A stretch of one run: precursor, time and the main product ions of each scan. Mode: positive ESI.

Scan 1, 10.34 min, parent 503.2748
mz = [503.282, 501.341, 437.194, 241.115, 463.432, 501.302, 226.195, 158.970, 413.287, 452.888, 242.131, 458.281, 286.980, 462.964, 198.994, 203.171, 438.204, 458.233, 324.976, 271.057, 300.997, 457.280, 157.080, 233.180, 327.039, 500.357, 337.083, 436.993];
i = [100, 13, 8, 8, 7, 7, 7, 7, 6, 6, 6, 6, 5, 5, 5, 5, 5, 5, 5, 5, 5, 5, 5, 4, 4, 4, 4, 4];

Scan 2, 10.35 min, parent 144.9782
mz = [121.966, 144.982, 131.962, 123.964];
i = [100, 43, 36, 2];

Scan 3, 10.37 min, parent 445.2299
mz = [443.334, 443.300, 399.244, 170.058, 327.148, 202.960, 312.957, 329.192, 381.305, 271.006, 341.203, 158.957, 376.953, 395.966, 429.303, 147.002, 353.226, 353.687, 205.077, 390.698, 357.185, 342.194, 344.792, 400.245, 325.193, 372.887];
i = [100, 68, 42, 20, 19, 17, 15, 14, 14, 12, 12, 12, 11, 11, 11, 11, 10, 10, 10, 10, 9, 9, 9, 9, 8, 8];

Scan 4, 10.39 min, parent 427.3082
mz = [427.306, 420.339, 104.993, 158.937, 226.950, 129.957, 367.330, 205.020, 410.423, 413.287, 425.265, 276.877, 258.890, 380.313, 407.345, 117.091];
i = [100, 10, 10, 9, 9, 8, 8, 7, 7, 7, 7, 6, 6, 6, 6, 5];

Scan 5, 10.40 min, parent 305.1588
mz = [305.158, 303.140, 303.191, 303.307, 302.304, 183.064, 227.128, 113.057, 189.107, 240.803, 297.051];
i = [100, 18, 9, 7, 7, 7, 6, 6, 6, 6, 5];

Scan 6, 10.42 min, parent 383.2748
mz = [383.274, 80.946, 304.835, 256.087, 82.029, 190.913, 245.120, 90.977, 255.112, 381.236, 191.026, 203.131, 254.098, 341.953, 111.035, 338.343, 148.979, 273.237, 339.328, 87.041, 298.141, 322.172, 364.965, 202.934, 298.938, 316.987, 381.326, 216.920];
i = [100, 16, 14, 11, 11, 11, 11, 10, 10, 9, 9, 9, 8, 8, 8, 8, 7, 7, 7, 7, 7, 7, 7, 7, 7, 6, 6, 6];

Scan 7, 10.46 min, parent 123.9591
mz = [82.939, 92.934, 121.959];
i = [100, 87, 77];

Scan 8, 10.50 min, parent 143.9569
mz = [121.966, 131.962];
i = [100, 34];

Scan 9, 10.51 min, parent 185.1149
mz = [185.115, 117.978, 143.958, 129.971, 142.158, 162.996, 127.974, 173.973, 116.972, 132.964, 163.985];
i = [100, 15, 14, 11, 11, 8, 7, 6, 6, 6, 6];

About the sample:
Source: Homo sapiens
Instrument: maXis impact HD
Sample: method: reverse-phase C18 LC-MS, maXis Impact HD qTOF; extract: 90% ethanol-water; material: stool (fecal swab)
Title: American Gut Phase 1 - Metabolomics
